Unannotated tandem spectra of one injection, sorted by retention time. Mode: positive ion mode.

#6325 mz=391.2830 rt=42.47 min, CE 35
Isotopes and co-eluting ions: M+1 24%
148.9315 (I=100)
149.9856 (I=9)
167.0129 (I=55)
167.9882 (I=13)
261.0345 (I=24)
261.9913 (I=14)
264.7985 (I=4)
278.8570 (I=39)
280.0168 (I=50)
301.3209 (I=12)
303.2141 (I=14)
306.0687 (I=5)
311.1637 (I=15)
328.3755 (I=2)
340.7428 (I=7)
345.9581 (I=5)
347.2538 (I=5)
351.1504 (I=3)
356.6606 (I=6)
360.9372 (I=3)
364.3901 (I=18)
374.3132 (I=27)
375.4013 (I=23)
382.8573 (I=5)

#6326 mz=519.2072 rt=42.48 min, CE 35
273.8179 (I=53)
388.3882 (I=33)
425.0536 (I=39)
435.8661 (I=41)
454.7748 (I=100)
482.7216 (I=38)
493.4063 (I=52)

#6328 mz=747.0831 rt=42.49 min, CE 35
569.6841 (I=100)
653.8586 (I=42)
713.8102 (I=80)

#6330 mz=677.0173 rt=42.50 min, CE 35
658.9268 (I=100)
659.9257 (I=87)
664.7393 (I=70)

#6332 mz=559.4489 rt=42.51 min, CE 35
464.2849 (I=33)
480.6653 (I=63)
485.5895 (I=14)
508.8366 (I=34)
512.9858 (I=16)
518.7997 (I=7)
522.2868 (I=13)
523.2143 (I=14)
541.4382 (I=100)
542.0733 (I=37)

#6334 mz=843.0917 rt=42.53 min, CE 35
400.3906 (I=12)
564.1177 (I=8)
689.4014 (I=24)
778.9630 (I=13)
788.5157 (I=36)
807.4252 (I=100)
817.3947 (I=12)

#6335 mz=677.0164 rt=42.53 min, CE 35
295.0445 (I=45)
324.2468 (I=31)
444.1567 (I=20)
569.3066 (I=78)
631.0651 (I=17)
636.8818 (I=100)
650.2199 (I=39)
654.5038 (I=81)
657.7847 (I=38)

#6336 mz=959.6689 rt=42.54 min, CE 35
489.1448 (I=100)
630.0764 (I=23)
653.5423 (I=12)
932.8591 (I=47)

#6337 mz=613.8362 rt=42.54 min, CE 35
264.0306 (I=24)
274.9505 (I=43)
406.2153 (I=19)
504.9362 (I=16)
558.7627 (I=66)
568.0602 (I=63)
595.2940 (I=59)
599.4077 (I=87)
607.5699 (I=100)

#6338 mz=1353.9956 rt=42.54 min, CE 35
403.4455 (I=16)
421.3802 (I=23)
435.1710 (I=68)
751.6606 (I=45)
934.8368 (I=100)
1014.0674 (I=88)
1336.9653 (I=81)
1343.9562 (I=20)

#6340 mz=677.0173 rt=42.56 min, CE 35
334.8744 (I=100)
634.0781 (I=94)

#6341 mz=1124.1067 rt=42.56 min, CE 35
624.8708 (I=66)
791.9534 (I=23)
953.7977 (I=74)
1105.5327 (I=100)

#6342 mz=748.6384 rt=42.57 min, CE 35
493.9240 (I=43)
551.0880 (I=100)
642.3901 (I=45)
653.2820 (I=55)
655.0461 (I=53)
701.7083 (I=60)
703.8748 (I=26)
721.6591 (I=14)
726.7194 (I=75)
728.2156 (I=27)
736.9034 (I=31)

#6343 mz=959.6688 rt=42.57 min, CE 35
472.7984 (I=19)
603.8568 (I=24)
609.7090 (I=57)
728.7914 (I=45)
902.1085 (I=100)

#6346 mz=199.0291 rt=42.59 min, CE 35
71.9570 (I=7)
82.8662 (I=24)
92.9607 (I=37)
94.9570 (I=19)
98.9879 (I=26)
99.8962 (I=21)
107.9754 (I=24)
109.0682 (I=9)
111.0757 (I=9)
111.8689 (I=7)
121.1499 (I=32)
123.0593 (I=22)
125.0331 (I=10)
128.1395 (I=14)
138.0010 (I=23)
156.1562 (I=8)
157.8879 (I=100)
163.1442 (I=13)
170.1247 (I=16)
171.0111 (I=23)
180.9350 (I=45)

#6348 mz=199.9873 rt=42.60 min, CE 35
97.8988 (I=5)
100.0224 (I=7)
129.1678 (I=2)
139.1593 (I=3)
158.8191 (I=100)
182.0126 (I=12)
183.0641 (I=3)

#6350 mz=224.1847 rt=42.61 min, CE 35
175.0695 (I=15)
182.8549 (I=100)
200.9429 (I=5)
207.0184 (I=53)

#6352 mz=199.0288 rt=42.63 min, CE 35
79.0875 (I=3)
81.1026 (I=9)
82.9830 (I=36)
83.8961 (I=5)
85.0688 (I=4)
96.1059 (I=2)
96.8736 (I=30)
97.9250 (I=3)
100.0578 (I=19)
106.9825 (I=22)
108.0109 (I=6)
111.1121 (I=16)
114.0689 (I=12)
115.0683 (I=6)
119.0560 (I=7)
122.0735 (I=12)
123.1179 (I=3)
128.0899 (I=6)
136.9294 (I=6)
138.1666 (I=18)
152.8446 (I=6)
157.8514 (I=100)
163.0404 (I=8)
169.9165 (I=2)
181.2053 (I=31)

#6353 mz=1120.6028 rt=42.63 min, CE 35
846.2340 (I=16)
990.1338 (I=100)

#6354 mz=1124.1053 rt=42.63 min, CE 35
362.6858 (I=64)
551.1146 (I=20)
818.6490 (I=25)
990.2295 (I=34)
992.0901 (I=100)
1089.3328 (I=59)

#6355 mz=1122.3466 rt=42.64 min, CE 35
330.6948 (I=42)
649.6405 (I=8)
664.0026 (I=3)
760.3009 (I=14)
778.1484 (I=23)
878.1429 (I=12)
890.2274 (I=30)
970.9973 (I=19)
990.0310 (I=100)
991.1470 (I=65)
1010.4927 (I=20)
1083.7432 (I=32)

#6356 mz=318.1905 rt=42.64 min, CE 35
123.0415 (I=50)
239.1890 (I=47)
256.2700 (I=9)
265.1865 (I=51)
269.2687 (I=17)
276.0791 (I=54)
287.2294 (I=33)
299.9542 (I=100)

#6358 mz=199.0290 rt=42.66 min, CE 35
69.0371 (I=4)
69.8904 (I=13)
80.9813 (I=6)
85.0973 (I=4)
97.1219 (I=3)
98.0171 (I=8)
99.8737 (I=6)
109.0812 (I=11)
111.0469 (I=22)
114.0480 (I=4)
121.1295 (I=14)
125.1389 (I=12)
130.9943 (I=9)
134.9573 (I=11)
142.0853 (I=2)
143.0711 (I=13)
157.8893 (I=100)
163.0792 (I=8)
175.9548 (I=5)

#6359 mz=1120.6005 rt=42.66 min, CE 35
649.6598 (I=100)
767.1395 (I=71)
878.9596 (I=41)
893.8267 (I=46)
908.0525 (I=41)
990.3237 (I=23)
1066.3740 (I=11)
1076.9927 (I=33)
1082.8479 (I=9)

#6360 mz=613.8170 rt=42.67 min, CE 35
335.3264 (I=43)
458.2623 (I=100)
495.2027 (I=88)
534.8267 (I=84)
552.5041 (I=41)
559.2953 (I=48)
560.9421 (I=97)
567.4106 (I=29)
577.4243 (I=58)
581.2240 (I=39)

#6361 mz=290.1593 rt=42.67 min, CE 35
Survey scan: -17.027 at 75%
163.0612 (I=3)
168.9800 (I=9)
185.0268 (I=14)
192.1032 (I=2)
227.2333 (I=5)
244.9234 (I=4)
254.0804 (I=8)
254.9806 (I=2)
259.0783 (I=3)
272.9373 (I=100)

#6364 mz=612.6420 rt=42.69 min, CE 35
287.2461 (I=21)
557.1946 (I=46)
570.6574 (I=32)
575.3404 (I=86)
576.1490 (I=100)
593.8712 (I=48)

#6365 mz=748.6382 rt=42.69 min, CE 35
406.1284 (I=14)
441.0433 (I=13)
671.6577 (I=52)
730.4324 (I=100)
731.0700 (I=31)
733.7345 (I=31)
746.8392 (I=15)

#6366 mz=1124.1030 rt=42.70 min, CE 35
981.0298 (I=100)
1106.2629 (I=55)
1113.9141 (I=25)

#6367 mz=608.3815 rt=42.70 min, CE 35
166.9148 (I=4)
370.8976 (I=19)
415.1658 (I=16)
591.3423 (I=100)

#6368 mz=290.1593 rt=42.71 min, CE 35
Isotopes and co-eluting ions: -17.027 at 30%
130.8514 (I=3)
168.8946 (I=9)
184.9131 (I=10)
192.2352 (I=5)
226.8022 (I=35)
273.1000 (I=100)

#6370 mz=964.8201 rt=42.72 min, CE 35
578.4918 (I=23)
920.7673 (I=100)

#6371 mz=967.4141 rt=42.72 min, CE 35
490.8441 (I=16)
741.4613 (I=24)
763.5453 (I=19)
893.0101 (I=13)
900.6569 (I=56)
948.8464 (I=100)
957.3239 (I=44)

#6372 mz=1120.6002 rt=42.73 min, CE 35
369.2759 (I=39)
482.2303 (I=29)
780.5473 (I=14)
990.0293 (I=46)
995.0227 (I=86)
1068.2764 (I=100)

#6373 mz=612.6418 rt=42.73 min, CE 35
280.2624 (I=17)
513.8914 (I=43)
574.4002 (I=100)
595.4617 (I=66)
601.5476 (I=24)

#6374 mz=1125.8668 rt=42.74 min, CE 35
815.1763 (I=100)
868.6697 (I=10)

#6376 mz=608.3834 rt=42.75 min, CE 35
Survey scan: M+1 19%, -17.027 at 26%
374.8496 (I=2)
397.0250 (I=6)
441.2061 (I=13)
485.2391 (I=4)
492.7149 (I=4)
563.4774 (I=35)
573.3307 (I=11)
590.5785 (I=6)
591.4713 (I=100)

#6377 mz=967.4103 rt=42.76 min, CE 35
687.8721 (I=100)

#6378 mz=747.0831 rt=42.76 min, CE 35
223.7776 (I=34)
338.0291 (I=46)
700.7433 (I=100)
702.5452 (I=19)
704.4628 (I=68)
705.1315 (I=42)
723.6630 (I=27)
728.7081 (I=55)

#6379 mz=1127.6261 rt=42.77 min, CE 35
695.9218 (I=21)
829.6565 (I=100)
1090.5193 (I=9)
1108.0543 (I=22)

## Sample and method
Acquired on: LTQ-FT (Thermo Fisher Scientific)
This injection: a blank or control run
Title: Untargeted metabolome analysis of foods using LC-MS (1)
